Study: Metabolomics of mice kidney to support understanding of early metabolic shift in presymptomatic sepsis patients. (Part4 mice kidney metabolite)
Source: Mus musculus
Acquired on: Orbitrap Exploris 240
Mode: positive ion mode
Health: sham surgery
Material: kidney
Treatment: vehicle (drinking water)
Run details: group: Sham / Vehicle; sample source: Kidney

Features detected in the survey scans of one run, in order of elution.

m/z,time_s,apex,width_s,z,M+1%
173.029,9,2.5e5,24,-,-
159.013,11,7.7e5,31,-,-
117.959,12,1.3e6,3,-,-
431.819,15,4.4e5,31,1,20
150.969,17,9.5e5,9,1,2
132.958,18,1.6e6,14,1,2
79.956,18,4.3e5,17,-,-
264.873,18,3.8e5,43,1,7
73.969,18,3.7e5,22,-,-
104.963,18,3.1e5,16,-,-
117.959,19,2.3e6,9,1,1
89.964,19,7.3e5,48,-,-
135.969,19,4.7e5,42,-,-
191.972,19,4.0e5,43,-,-
263.889,19,3.3e5,18,1,6
117.959,37,1.5e6,4,-,-
117.959,55,1.6e6,24,-,-
305.148,55,1.3e6,3,1,12
303.148,55,1.0e6,3,1,14
293.119,55,9.4e5,3,1,11
265.145,55,9.0e5,3,1,11
204.220,55,5.5e5,3,1,11
449.078,55,2.8e5,3,1,19
335.265,56,4.0e5,3,1,15
208.087,58,2.8e5,3,-,-
75.092,58,2.6e5,4,-,-
278.207,60,6.8e5,3,1,11
119.019,61,2.5e6,3,1,2
216.951,61,1.6e6,3,1,11
218.984,61,1.2e6,3,-,-
132.998,61,1.0e6,3,1,13
130.965,61,9.9e5,3,-,-
234.961,61,8.8e5,3,1,12
148.976,61,5.9e5,4,-,-
114.988,61,5.0e5,3,1,12
232.999,61,4.9e5,3,1,27
68.982,61,4.8e5,3,-,-
232.928,61,4.1e5,3,-,-
248.900,61,3.7e5,4,-,-
120.020,61,3.7e5,3,1,6
219.984,61,3.4e5,3,-,-
86.009,61,2.9e5,3,-,-
200.973,61,2.7e5,3,1,24
218.186,61,2.6e5,3,1,11
214.918,61,2.6e5,3,-,-
72.081,62,2.7e6,2,1,5
86.993,62,2.1e6,3,1,11
89.107,62,3.4e5,3,-,-
220.981,62,3.4e5,3,1,12
151.009,62,2.8e5,4,1,13
232.923,62,2.8e5,4,1,18
102.970,62,6.0e5,4,-,-
191.139,63,6.8e5,4,-,-
89.964,63,5.1e5,3,-,-
116.071,64,6.5e5,4,-,-
133.097,64,6.2e5,2,-,-
163.108,64,4.8e5,3,-,-
627.201,64,4.0e5,3,-,-
190.912,65,2.5e6,2,-,-
142.948,65,2.2e6,3,-,-
158.964,65,2.2e6,3,-,-
106.951,65,2.0e6,2,-,-
124.923,65,1.5e6,2,-,-
298.187,65,1.3e6,4,1,12
185.069,65,1.2e6,3,-,-
316.879,65,1.1e6,4,-,-
262.907,65,6.4e5,3,-,-
276.871,65,6.0e5,2,-,-
284.889,65,4.0e5,2,-,-
304.895,65,3.3e5,3,-,-
212.852,66,2.8e6,3,-,-
158.922,66,1.4e6,3,-,-
174.896,66,1.3e6,3,-,-
198.876,66,9.7e5,3,-,-
300.863,66,9.6e5,3,-,-
278.881,66,8.3e5,3,-,-
316.837,66,7.7e5,3,-,-
182.902,66,5.9e5,3,-,-
294.855,66,5.5e5,3,-,-
214.850,66,5.4e5,3,-,-
84.911,66,4.0e5,3,-,-
398.840,66,2.7e5,3,-,-
96.922,66,1.6e6,2,-,-
80.948,66,9.7e5,2,-,-
84.081,66,7.6e5,5,-,-
148.116,66,4.8e5,4,-,-
129.102,66,2.4e5,4,-,-
383.116,67,2.3e6,2,-,-
285.121,67,1.7e6,2,-,-
263.013,67,7.1e5,3,-,-
278.987,67,5.3e5,3,-,-
195.003,67,5.1e5,3,-,-
177.123,67,2.6e5,3,-,-
412.113,68,2.4e6,3,-,-
185.960,68,1.9e6,3,-,-
169.986,68,1.8e6,2,-,-
201.934,68,9.0e5,3,-,-
217.032,68,8.7e5,3,-,-
178.059,68,8.6e5,2,-,-
173.021,68,7.7e5,3,-,-
98.984,68,6.7e5,4,-,-
161.128,68,6.0e5,3,-,-
155.043,68,4.2e5,2,-,-
194.033,68,3.2e5,2,-,-
213.098,68,2.8e5,3,-,-
181.071,68,2.7e5,3,-,-
251.037,68,2.8e6,2,-,-
134.045,68,2.3e6,3,1,5
133.061,68,1.8e6,3,1,4
88.039,68,1.4e6,3,-,-
163.978,68,1.1e6,3,-,-
398.033,68,9.4e5,2,-,-
256.129,68,5.6e5,4,1,15
116.034,68,5.0e5,3,-,-
212.077,68,5.0e5,3,-,-
376.051,68,4.7e5,3,-,-
523.048,68,4.5e5,3,-,-
273.019,68,4.2e5,2,-,-
157.074,68,4.1e5,4,-,-
95.060,68,3.9e5,3,-,-
74.024,68,3.5e5,3,-,-
414.007,68,3.5e5,2,-,-
87.055,68,3.4e5,3,-,-
127.021,68,2.9e5,3,-,-
539.022,68,2.5e5,3,-,-
310.113,69,8.3e5,5,1,11
282.155,69,7.8e5,3,-,-
238.119,69,5.2e5,4,1,9
196.968,69,5.2e5,4,-,-
373.068,69,4.5e5,3,-,-
501.066,69,3.5e5,3,-,-
290.100,70,9.5e5,3,-,-
218.150,70,6.1e5,5,-,-
175.144,70,1.1e6,3,-,-
243.109,70,8.9e5,3,1,10
297.105,70,5.9e5,3,-,-
189.980,70,5.9e5,3,-,-
266.123,70,4.5e5,3,1,10
219.134,70,4.4e5,3,-,-
248.160,70,2.9e5,4,-,-
279.155,71,1.8e6,3,1,13
262.151,71,6.3e5,3,-,-
308.098,71,3.2e5,3,-,-
292.103,71,2.7e5,3,-,-
276.155,71,2.6e5,5,-,-
74.060,72,2.3e6,4,-,-
227.114,72,1.1e6,3,-,-
236.113,72,9.2e5,5,-,-
179.055,72,2.6e5,5,-,-
275.173,72,1.4e6,3,-,-
237.181,72,7.5e5,3,-,-
177.087,72,6.2e5,3,-,-
119.118,72,4.8e5,3,-,-
132.065,72,3.2e5,4,-,-
247.058,72,3.0e5,3,-,-
260.135,72,2.4e5,3,-,-
117.959,73,1.1e6,8,-,-
116.071,73,1.1e6,3,-,-
158.092,73,8.9e5,3,-,-
176.116,73,7.2e5,3,-,-
157.108,73,4.0e5,3,-,-
84.044,74,2.8e6,3,-,-
198.124,74,2.5e6,3,-,-
157.170,74,2.3e6,3,-,-
247.985,74,8.9e5,3,-,-
349.033,74,7.2e5,3,-,-
76.076,74,6.2e5,3,-,-
153.092,74,5.2e5,3,-,-
210.134,74,4.5e5,3,-,-
109.076,74,3.6e5,4,-,-
239.150,74,2.7e5,5,-,-
280.995,74,2.5e5,5,-,-
120.105,74,2.8e6,3,-,-
264.108,74,2.6e6,3,1,13
180.087,74,8.7e5,5,-,-
134.117,74,7.3e5,4,-,-
282.118,74,5.7e5,3,1,18
194.102,74,5.1e5,5,-,-
145.050,74,3.1e5,7,-,-
183.086,75,7.0e5,3,-,-
104.071,75,4.7e5,3,-,-
160.964,75,4.1e5,4,-,-
288.119,75,2.9e5,3,-,-
141.999,76,1.1e6,3,-,-
335.193,76,9.8e5,3,-,-
205.068,76,5.6e5,3,-,-
234.108,76,4.5e5,3,-,-
90.091,76,3.0e5,5,-,-
105.104,77,2.3e6,5,-,-
240.054,77,8.0e5,4,-,-
258.064,77,5.7e5,3,-,-
163.060,77,2.5e5,5,-,-
235.165,78,2.1e6,4,1,8
273.003,78,4.6e5,3,-,-
190.107,79,1.9e6,5,-,-
237.181,79,7.7e5,3,-,-
250.985,79,6.3e5,3,-,-
73.969,79,4.1e5,44,-,-
189.016,79,3.6e5,3,-,-
233.063,79,3.2e5,3,-,-
